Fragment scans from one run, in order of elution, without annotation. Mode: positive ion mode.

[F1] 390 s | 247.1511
Peak m/z	Relative intensity
98.030	32
105.041	31
107.031	76
120.053	120
124.060	999
125.064	25
131.026	29
148.064	142
149.064	25
154.050	85
165.089	41
189.092	36
217.115	26
245.114	23

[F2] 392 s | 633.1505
Peak m/z	Relative intensity
355.059	35
357.061	24
633.149	999

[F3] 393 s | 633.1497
Peak m/z	Relative intensity
223.045	21
224.046	14
225.042	7
281.040	7
284.993	8
285.995	11
286.997	14
299.045	18
301.049	21
355.059	19
356.058	12
357.063	31
631.353	10
633.149	999

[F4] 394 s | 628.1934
Peak m/z	Relative intensity
223.046	475
224.050	168
225.024	212
266.986	122
281.039	172
284.999	544
299.050	639
300.050	174
355.060	999
356.059	356
357.061	190
359.022	218
371.091	233
625.034	179

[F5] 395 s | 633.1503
Peak m/z	Relative intensity
223.046	26
225.025	25
284.999	11
285.997	12
299.055	14
300.052	14
301.050	22
355.063	15
356.061	24
357.060	58
361.018	16
373.094	16
374.083	12
633.150	999

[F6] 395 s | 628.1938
Peak m/z	Relative intensity
223.047	423
224.049	141
225.026	161
281.038	118
284.996	287
285.998	94
299.050	448
355.061	999
356.061	271
357.062	187
359.021	268
371.089	120
372.098	107
625.035	152

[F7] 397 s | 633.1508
Peak m/z	Relative intensity
223.050	19
224.048	21
225.027	24
284.995	26
285.997	17
299.049	19
300.046	23
301.048	35
355.063	18
356.066	36
357.060	53
358.066	17
360.025	21
633.150	999

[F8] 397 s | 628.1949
Peak m/z	Relative intensity
223.044	631
225.027	322
226.033	198
266.985	192
284.996	557
285.997	209
299.050	518
355.063	999
356.059	318
357.057	294
359.019	274
371.094	170
625.033	699
625.276	212

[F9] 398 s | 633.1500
Peak m/z	Relative intensity
266.982	61
286.992	59
356.061	51
357.061	66
437.187	51
633.149	999

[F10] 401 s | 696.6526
Peak m/z	Relative intensity
309.269	50
311.283	999
312.283	238
523.466	140
524.480	34
693.441	45
696.656	183

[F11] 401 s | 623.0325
Peak m/z	Relative intensity
289.930	66
331.944	104
351.950	97
393.964	237
413.971	149
415.966	133
455.983	207
457.979	73
475.990	238
477.986	375
540.005	999
541.007	95
558.016	317
623.032	909

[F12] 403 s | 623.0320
Peak m/z	Relative intensity
289.930	80
331.943	138
351.951	91
393.963	213
413.970	163
415.966	125
455.983	204
457.977	58
475.989	229
477.986	396
540.004	981
541.006	86
558.017	325
623.032	999

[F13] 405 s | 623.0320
Peak m/z	Relative intensity
289.931	86
331.944	135
351.951	88
393.963	223
413.970	141
415.966	110
455.982	196
457.980	57
475.989	212
477.986	367
540.004	999
541.007	101
558.014	332
623.032	950

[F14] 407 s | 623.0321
Peak m/z	Relative intensity
289.931	62
331.944	98
351.950	75
393.964	184
413.970	121
415.967	130
455.983	190
457.980	64
475.990	205
477.985	355
540.004	972
541.007	91
558.015	316
623.031	999

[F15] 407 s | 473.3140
Peak m/z	Relative intensity
170.991	56
249.054	277
250.053	42
251.033	43
305.119	562
306.122	128
361.185	999
362.187	173
363.197	43
417.249	162
418.253	68
470.311	93
471.326	103

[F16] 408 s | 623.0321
Peak m/z	Relative intensity
289.932	52
291.926	45
331.943	94
351.949	65
393.964	197
413.971	118
415.967	128
455.983	172
475.990	183
477.986	329
540.004	930
541.005	92
558.014	286
623.032	999

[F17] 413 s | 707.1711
Peak m/z	Relative intensity
184.052	20
223.047	26
225.039	13
281.037	12
299.049	26
301.048	21
355.062	44
356.063	46
357.059	41
359.033	12
360.022	12
361.015	13
549.489	12
707.170	999

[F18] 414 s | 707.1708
Peak m/z	Relative intensity
223.044	26
224.046	12
284.996	12
286.996	21
299.053	17
300.053	17
355.063	26
356.063	26
357.060	49
359.016	14
360.024	16
361.015	22
431.081	14
707.170	999

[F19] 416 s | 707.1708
Peak m/z	Relative intensity
163.987	13
223.047	18
224.045	13
225.026	25
284.997	16
299.052	31
301.049	20
355.061	26
356.061	15
357.059	31
359.017	15
360.023	14
361.019	25
707.170	999

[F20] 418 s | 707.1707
Peak m/z	Relative intensity
107.937	51
163.986	42
184.052	35
225.024	55
311.283	37
359.018	63
371.088	42
537.478	34
549.481	59
551.334	103
607.390	52
663.461	42
705.368	63
707.172	999

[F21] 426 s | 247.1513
Peak m/z	Relative intensity
83.027	23
98.030	21
103.023	25
107.032	91
120.054	72
124.060	999
125.063	66
148.062	247
154.052	39
165.089	118
172.091	22
189.095	22

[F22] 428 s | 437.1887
Peak m/z	Relative intensity
172.999	106
267.095	46
435.216	63
437.189	999

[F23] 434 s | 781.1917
Peak m/z	Relative intensity
223.048	27
284.999	46
285.996	31
299.050	31
300.051	52
301.047	40
355.061	76
356.062	83
357.061	112
361.018	28
371.089	29
372.091	27
373.087	28
781.191	999

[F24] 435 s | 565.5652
Peak m/z	Relative intensity
158.941	49
281.282	176
282.266	916
283.271	224
284.279	91
299.293	148
300.300	32
309.316	151
310.300	999
311.302	249
312.311	89
327.326	114
328.333	58
565.561	45

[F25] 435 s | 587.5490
Peak m/z	Relative intensity
311.280	25
437.187	43
558.012	121
584.292	22
585.476	60
586.041	47
587.548	999

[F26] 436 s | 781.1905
Peak m/z	Relative intensity
223.046	21
299.050	59
300.053	52
301.048	34
355.060	83
356.065	46
357.060	81
358.058	39
359.019	37
361.015	36
372.093	25
429.080	22
607.388	21
781.191	999

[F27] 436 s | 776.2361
Peak m/z	Relative intensity
167.033	111
223.047	262
225.025	115
281.039	149
284.997	241
299.051	406
355.061	999
356.062	337
357.057	155
359.020	447
371.093	258
372.092	104
429.083	186
430.084	107

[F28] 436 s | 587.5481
Peak m/z	Relative intensity
437.187	50
558.013	110
585.477	51
587.548	999

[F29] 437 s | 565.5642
Peak m/z	Relative intensity
190.882	60
233.107	32
281.284	128
282.266	995
283.269	246
284.283	82
299.294	284
300.299	43
309.314	104
310.299	999
311.302	228
327.323	128
328.329	69
563.422	29

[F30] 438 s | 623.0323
Peak m/z	Relative intensity
289.932	71
331.945	129
351.951	78
393.964	180
413.971	142
415.967	140
455.983	185
457.978	60
475.990	233
477.986	381
540.004	932
541.007	104
558.015	324
623.032	999

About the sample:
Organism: Staphylococcus sp.
Acquired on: impact HD
Setting: human skin isolate
Material: culture extract of skin isolate
Medium: TSB
Extract: SPE HLB, 100% MeOH elution
Dataset: Human Skin Microbiome Isolates
MassIVE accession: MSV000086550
